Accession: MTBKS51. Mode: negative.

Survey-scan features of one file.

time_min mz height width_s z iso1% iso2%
17.47 234.816 5.6e1 8 - - -
17.47 900.671 4.6e1 7 - - -
17.47 1120.823 4.3e1 12 - - -
17.47 1131.811 2.1e1 5 - - -
17.48 997.766 4.4e1 7 - - -
17.48 1005.737 3.5e1 4 - - -
17.48 1149.828 3.5e1 6 - - -
17.48 941.714 3.3e1 4 - - -
17.48 349.239 3.0e1 3 - - -
17.48 773.557 2.9e1 9 - - -
17.48 933.658 2.6e1 3 - - -
17.48 496.320 1.9e1 5 - - -
17.48 926.221 1.5e1 5 - - -
17.49 992.741 3.6e1 5 - - -
17.49 945.667 3.5e1 7 - - -
17.49 1079.796 3.2e1 4 - - -
17.49 796.608 2.7e1 3 - - -
17.49 1108.831 2.5e1 5 - - -
17.49 922.671 2.3e1 4 - - -
17.50 872.654 5.8e1 11 - - -
17.50 117.922 4.9e1 3 - - -
17.50 997.787 3.7e1 7 - - -
17.50 1106.828 3.1e1 5 - - -
17.50 1073.784 2.4e1 8 - - -
17.50 803.539 3.9e1 11 - - -
17.50 1148.820 2.8e1 9 - - -
17.50 201.801 1.8e1 4 - - -
17.50 264.168 1.8e1 4 - - -
17.51 991.713 4.6e1 11 - - -
17.51 1066.786 3.6e1 7 - - -
17.51 1033.750 2.6e1 5 - - -
17.51 1061.788 1.7e1 3 - - -
17.52 714.501 4.8e1 6 - - -
17.52 700.495 4.5e1 5 - - -
17.52 118.899 3.9e1 10 - - -
17.52 585.408 2.8e1 6 - - -
17.52 883.656 2.4e1 5 - - -
17.52 509.359 2.1e1 5 - - -
17.53 1121.820 3.5e1 5 - - -
17.54 943.707 4.4e1 4 - - -
17.54 998.781 3.6e1 10 - - -
17.54 132.901 3.2e1 3 - - -
17.54 643.432 3.1e1 5 - - -
17.54 1137.822 3.0e1 15 - - -
17.54 1150.845 2.9e1 6 - - -
17.55 1007.727 3.4e1 5 - - -
17.55 977.666 2.3e1 5 - - -
17.55 486.285 2.0e1 9 - - -
17.55 673.518 2.0e1 5 - - -
17.55 713.167 1.9e1 3 - - -
17.55 845.604 4.8e1 5 - - -
17.55 1077.759 4.7e1 5 - - -
17.55 201.856 3.7e1 7 - - -
17.55 831.590 2.9e1 6 - - -
17.55 788.563 2.7e1 6 - - -
17.55 1009.726 2.3e1 8 - - -
17.55 644.452 1.9e1 3 - - -
17.55 1156.831 1.6e1 4 - - -
17.56 1140.795 3.2e1 5 - - -
17.56 1093.803 2.8e1 6 - - -
17.56 1162.852 2.4e1 5 - - -
17.56 1019.746 2.2e1 4 - - -
17.56 137.888 2.2e1 5 - - -
17.56 847.606 2.0e1 6 - - -
17.56 249.147 1.7e1 9 - - -
17.56 120.897 1.2e1 3 - - -
17.56 325.180 1.2e1 4 - - -
17.57 482.335 3.3e1 12 - - -
17.57 789.562 3.2e1 4 - - -
17.57 468.321 2.3e1 4 - - -
17.57 1175.805 2.3e1 5 - - -
17.57 925.217 2.2e1 7 - - -
17.57 1132.807 2.0e1 4 - - -
17.58 349.233 4.3e1 9 - - -
17.58 817.540 3.9e1 3 - - -
17.58 890.691 2.2e1 5 - - -
17.58 809.634 1.2e1 4 - - -
17.59 992.721 3.1e1 4 - - -
17.59 169.834 2.5e1 3 - - -
17.59 1008.753 1.8e1 7 - - -
17.60 1050.783 4.2e1 6 - - -
17.60 900.661 3.2e1 6 - - -
17.60 1106.813 2.8e1 14 - - -
17.61 221.800 5.7e1 4 - - -
17.61 225.794 5.0e1 4 - - -
17.61 707.471 3.4e1 4 - - -
17.61 1149.833 3.0e1 10 - - -
17.61 914.667 2.6e1 4 - - -
17.62 1107.807 3.0e1 12 - - -
17.62 114.933 1.8e1 6 - - -
17.63 466.351 4.5e1 4 - - -
17.63 692.484 2.5e1 5 - - -
17.63 853.639 1.5e1 3 - - -
17.64 530.428 5.8e1 5 - - -
17.64 1121.836 4.3e1 6 - - -
17.64 543.440 2.1e1 7 - - -
17.64 741.467 1.6e1 5 - - -
17.65 859.599 4.8e1 9 - - -
17.65 1117.810 4.2e1 6 - - -
17.65 235.820 2.4e1 4 - - -
17.65 453.338 2.3e1 10 - - -
17.66 930.688 5.1e1 6 - - -
17.66 1007.731 4.4e1 6 - - -
17.66 1078.777 3.9e1 3 - - -
17.66 452.334 3.8e1 4 - - -
17.66 1103.780 3.2e1 5 - - -
17.66 992.737 3.1e1 5 - - -
17.66 910.718 3.0e1 3 - - -
17.66 1147.820 2.6e1 4 - - -
17.66 679.514 1.6e1 5 - - -
17.66 1139.800 5.6e1 22 - - -
17.66 899.646 3.8e1 4 - - -
17.66 199.799 3.6e1 5 - - -
17.66 712.506 2.4e1 3 - - -
17.66 862.588 2.3e1 6 - - -
17.67 943.690 4.3e1 8 1 58 -
17.67 805.600 3.4e1 3 - - -
17.67 796.595 3.2e1 5 - - -
17.67 1141.796 2.2e1 3 - - -
17.67 941.702 2.2e1 3 - - -
17.67 1150.839 2.1e1 5 - - -
17.67 509.358 1.7e1 4 - - -
17.67 668.514 1.6e1 6 - - -
17.68 1105.811 4.1e1 6 - - -
17.68 991.713 4.0e1 7 - - -
17.68 845.613 3.7e1 4 1 66 -
17.68 773.543 2.2e1 3 - - -
17.68 835.580 1.4e1 5 - - -
17.69 931.675 4.9e1 3 - - -
17.69 437.337 4.8e1 3 - - -
17.69 797.405 4.4e1 5 - - -
17.69 798.414 4.0e1 3 - - -
17.69 1118.823 2.9e1 8 - - -
17.69 998.791 2.8e1 5 - - -
17.69 164.836 1.8e1 7 - - -
17.69 1175.823 1.7e1 5 - - -
17.69 545.451 1.5e1 2 - - -
17.69 733.619 1.5e1 5 - - -
17.70 132.898 4.5e1 5 - - -
17.70 1161.828 2.3e1 6 - - -
17.71 199.804 3.2e1 3 - - -
17.72 930.675 5.2e1 5 - - -
17.72 1120.835 3.9e1 8 - - -
17.72 1119.813 5.7e1 7 - - -
17.72 629.452 4.8e1 6 - - -
17.72 735.480 3.6e1 3 - - -
17.72 1051.780 3.3e1 4 - - -
17.72 1239.853 1.5e1 5 - - -
17.73 805.620 3.8e1 5 - - -
17.73 667.493 3.4e1 7 - - -
17.73 890.701 2.4e1 5 - - -
17.73 978.705 1.9e1 5 - - -
17.74 1049.779 5.9e1 9 - - -
17.74 1105.821 4.3e1 4 - - -
17.74 1121.836 3.9e1 5 - - -
17.74 1117.815 3.6e1 4 - - -
17.74 913.652 3.3e1 5 1 80 -
17.74 847.644 2.3e1 5 - - -
17.75 1148.842 2.6e1 6 - - -
17.76 803.549 3.9e1 5 - - -
17.76 817.540 3.5e1 6 - - -
17.76 959.707 3.4e1 6 - - -
17.76 715.507 2.9e1 4 - - -
17.76 1008.734 2.3e1 4 - - -
17.76 1163.835 2.2e1 7 - - -
17.76 218.825 1.8e1 3 - - -
17.77 937.691 3.7e1 6 1 86 -
17.77 681.507 3.5e1 5 - - -
17.77 997.791 3.3e1 6 - - -
17.77 1118.793 2.4e1 4 - - -
17.77 1087.770 2.2e1 8 - - -
17.77 153.868 1.9e1 11 - - -
17.77 807.623 1.9e1 3 - - -
17.77 485.278 5.6e1 20 - - -
17.77 495.314 4.4e1 4 - - -
17.77 695.529 3.3e1 6 - - -
17.77 132.901 2.5e1 4 - - -
17.77 567.438 1.4e1 4 - - -
17.78 117.923 5.7e1 18 - - -
17.78 144.924 3.1e1 5 - - -
17.78 1036.775 1.8e1 4 - - -
17.79 223.799 4.4e1 3 - - -
17.79 137.889 3.7e1 9 - - -
17.79 236.816 3.2e1 15 - - -
17.79 1093.806 2.7e1 4 - - -
17.84 117.928 3.1e1 3 - - -
17.85 118.900 3.3e1 4 - - -
17.87 165.840 2.2e1 8 - - -
17.89 157.862 2.2e1 6 - - -
17.90 377.686 2.0e1 3 - - -
17.90 647.541 1.5e1 2 - - -
17.91 129.868 3.0e1 4 - - -
17.91 122.894 2.6e1 4 - - -
17.92 289.788 3.3e1 6 - - -
17.92 322.758 2.2e1 6 - - -
17.92 394.702 2.2e1 5 - - -
17.92 187.863 1.6e1 6 - - -
17.92 466.607 1.5e1 5 - - -
17.93 287.794 5.3e1 3 - - -
17.93 245.802 3.1e1 4 - - -
17.93 100.934 2.4e1 7 - - -
17.93 760.513 1.1e1 5 - - -
17.94 505.632 1.5e1 6 - - -
17.94 172.865 4.1e1 6 - - -
17.94 180.860 3.6e1 5 - - -
17.94 326.751 3.1e1 4 - - -
17.94 486.671 2.1e1 3 - - -
17.95 207.830 4.9e1 8 - - -
17.95 560.675 4.7e1 7 - - -
17.95 324.763 4.5e1 6 - - -
17.95 180.854 3.9e1 6 - - -
17.95 352.845 3.2e1 5 - - -
17.95 138.905 2.1e1 8 - - -
17.96 134.872 5.2e1 5 - - -
17.96 630.602 1.9e1 5 - - -
17.96 738.549 1.1e1 3 - - -
17.97 138.866 4.7e1 5 - - -
17.97 252.825 3.0e1 5 - - -
17.97 661.597 2.5e1 3 - - -
17.97 387.783 1.8e1 3 - - -
17.97 519.662 1.6e1 4 - - -
17.97 481.712 1.5e1 5 - - -
17.97 101.941 1.3e1 4 - - -
17.98 182.894 3.0e1 4 - - -
17.98 103.920 3.0e1 14 - - -
17.98 182.853 1.9e1 4 - - -
17.99 130.885 2.8e1 10 - - -
17.99 135.904 2.5e1 7 - - -
17.99 648.617 2.5e1 5 - - -
17.99 362.783 2.4e1 4 - - -
17.99 140.866 1.9e1 5 - - -
17.99 515.678 3.1e1 4 - - -
17.99 558.676 2.4e1 7 - - -
17.99 755.545 2.1e1 4 - - -
17.99 732.566 1.9e1 2 - - -
17.99 230.869 1.4e1 6 - - -
17.99 132.866 1.3e1 9 - - -
18.00 290.804 2.6e1 4 - - -
18.00 435.712 2.4e1 9 - - -
18.00 410.765 1.9e1 7 - - -
18.00 771.548 1.6e1 3 - - -
18.00 710.599 1.5e1 3 - - -
18.00 621.627 1.4e1 7 - - -
18.00 829.521 1.2e1 6 - - -
18.00 905.476 1.2e1 5 - - -
18.00 128.927 1.1e1 3 - - -
18.00 740.552 1.1e1 6 - - -
18.01 334.793 4.9e1 5 1 33 74
18.01 253.837 4.8e1 3 - - -
18.01 145.930 4.5e1 17 - - -
18.01 802.560 2.0e1 7 - - -
18.01 504.719 1.9e1 4 - - -
18.01 561.678 1.6e1 4 - - -
18.01 274.856 1.6e1 7 - - -
18.01 769.558 1.5e1 5 - - -
18.01 146.894 1.5e1 7 - - -
18.01 104.913 1.3e1 4 - - -
18.01 595.659 1.3e1 6 - - -
18.02 218.866 5.7e1 14 - - -
18.02 420.781 4.6e1 3 - - -
18.02 424.781 3.8e1 17 - - -
18.02 125.876 3.2e1 4 - - -
18.02 706.599 2.4e1 8 - - -
18.02 287.801 1.7e1 4 - - -
18.02 165.839 1.3e1 8 - - -
18.02 752.540 1.0e1 6 - - -
18.03 570.704 5.5e1 10 - - -
18.03 560.684 4.5e1 4 - - -
18.04 541.702 4.4e1 3 - - -
18.04 525.708 4.1e1 10 - - -
18.04 469.772 3.9e1 3 - - -
18.04 421.788 2.4e1 7 - - -
18.04 786.528 1.6e1 3 - - -
18.04 354.762 1.4e1 5 - - -
18.05 451.708 2.0e1 4 - - -
18.05 572.703 1.8e1 6 - - -
18.05 330.793 1.2e1 3 - - -
18.05 280.761 6.7e0 5 - - -
18.05 379.780 2.8e1 7 - - -
18.05 671.630 2.6e1 6 - - -
18.05 209.826 1.6e1 3 - - -
18.06 352.852 3.8e1 12 - - -
18.06 714.597 1.5e1 5 - - -
18.06 365.771 1.3e1 3 - - -
18.06 171.875 1.3e1 8 - - -
18.07 290.800 2.1e1 4 - - -
18.07 128.876 1.9e1 2 - - -
18.07 260.856 1.7e1 3 - - -
18.07 294.826 1.7e1 7 - - -
18.07 100.952 1.3e1 5 - - -
18.08 788.547 1.9e1 4 - - -
18.08 609.646 1.6e1 5 - - -
18.08 646.638 9.1e0 3 - - -
18.09 254.830 1.5e1 5 - - -
18.09 162.934 9.2e0 4 - - -
18.09 814.486 6.5e0 5 - - -
18.10 658.642 2.4e1 5 - - -
18.10 640.638 2.0e1 4 - - -
18.10 538.722 1.5e1 4 - - -
18.10 576.667 1.4e1 6 - - -
18.10 763.596 8.1e0 8 - - -
18.10 174.877 4.9e1 8 - - -
18.10 334.791 3.9e1 6 - - -
18.10 459.734 2.4e1 6 - - -
18.10 568.689 2.0e1 3 - - -
18.10 186.868 2.0e1 3 - - -
18.10 129.881 1.9e1 3 - - -
18.10 726.618 1.6e1 5 - - -
18.10 691.609 1.1e1 3 - - -
18.11 453.772 3.4e1 6 - - -
18.11 219.876 1.5e1 6 - - -
18.11 712.596 1.5e1 3 - - -
18.11 125.868 1.1e1 3 - - -
18.11 505.712 1.1e1 3 - - -
18.11 682.591 7.7e0 5 - - -
18.12 582.695 1.5e1 4 - - -
18.12 753.555 6.8e0 5 - - -
18.12 134.987 6.1e0 8 - - -
18.13 683.641 1.5e1 4 - - -
18.13 656.691 1.2e1 6 - - -
18.13 375.787 1.1e1 4 - - -
18.13 729.620 7.1e0 5 - - -
18.13 303.860 6.4e0 3 - - -
18.14 794.555 9.1e0 3 - - -
18.15 496.717 2.5e1 2 - - -
18.15 539.703 1.1e1 4 - - -
18.15 150.912 1.0e1 5 - - -
18.15 519.680 6.1e0 4 - - -
18.16 347.786 1.0e1 3 - - -
18.16 128.925 5.1e0 3 - - -
18.16 163.841 1.5e1 6 - - -
18.16 100.935 1.2e1 3 - - -
18.17 722.590 1.1e1 5 - - -
18.17 514.697 5.1e0 4 - - -
18.18 137.007 5.6e1 18 - - -
18.18 262.858 4.6e1 7 - - -
18.18 183.010 1.5e1 6 - - -
18.18 278.855 9.1e0 6 - - -
18.18 125.874 8.1e0 5 - - -
18.18 274.865 8.1e0 4 - - -
18.18 506.704 6.1e0 7 - - -
18.18 105.937 6.1e0 6 - - -
18.18 456.773 4.8e0 4 - - -
18.19 354.776 9.9e0 5 - - -
18.19 586.695 7.7e0 5 - - -
18.19 208.837 7.3e0 5 - - -
18.21 326.825 7.1e0 4 - - -
18.21 191.934 6.9e0 3 - - -
18.21 297.817 2.0e1 7 - - -
18.21 134.987 6.1e0 8 - - -
18.21 341.788 5.1e0 3 - - -
18.22 658.650 9.1e0 6 - - -
18.23 642.649 9.1e0 5 - - -
18.23 513.709 7.1e0 4 - - -
18.24 683.616 7.9e0 5 - - -
18.25 174.879 2.9e1 9 - - -
18.25 334.788 2.4e1 7 - - -
18.25 274.857 7.1e0 3 - - -
18.25 135.896 6.1e0 5 - - -
18.26 379.779 1.3e1 4 - - -
18.26 118.941 9.1e0 8 - - -
18.27 290.797 1.0e1 6 1 30 -
18.27 253.832 9.1e0 6 - - -
18.27 454.782 7.1e0 6 - - -
18.27 135.899 5.1e0 4 - - -
18.28 174.875 2.7e1 11 - - -
18.28 146.884 8.1e0 5 - - -
18.29 263.867 4.9e1 4 - - -
18.30 134.872 9.4e0 4 - - -
18.31 654.626 6.6e0 5 - - -
18.31 326.827 6.1e0 5 - - -
18.31 156.893 5.1e0 5 - - -
18.32 467.778 8.1e0 3 - - -
18.32 609.623 6.1e0 4 - - -
18.33 172.862 6.1e0 5 - - -
18.34 152.895 3.0e1 10 - - -
18.34 162.890 1.0e1 7 - - -
18.34 297.824 9.1e0 4 - - -
18.34 101.941 8.6e0 6 - - -
18.34 170.867 5.1e0 3 - - -
18.36 156.899 5.1e0 4 - - -
18.37 207.825 7.1e0 6 - - -
18.37 117.932 1.0e1 3 - - -
18.37 100.930 6.4e0 3 - - -
18.38 115.920 8.1e0 5 - - -
18.38 488.722 5.1e0 3 - - -
18.39 145.930 1.9e1 7 - - -
18.40 467.771 8.1e0 4 - - -
18.40 132.869 7.8e0 5 - - -
18.40 146.887 6.7e0 4 - - -
18.40 174.956 5.1e0 6 - - -
18.41 416.781 9.1e0 3 - - -
18.41 130.885 7.1e0 7 - - -
18.41 377.792 6.1e0 4 - - -
18.42 218.863 2.2e1 10 - - -
18.42 103.920 2.1e1 18 - - -
18.43 262.855 2.4e1 9 - - -
18.43 100.933 7.1e0 4 - - -
18.43 564.673 7.1e0 3 - - -
18.43 144.947 4.1e0 4 - - -
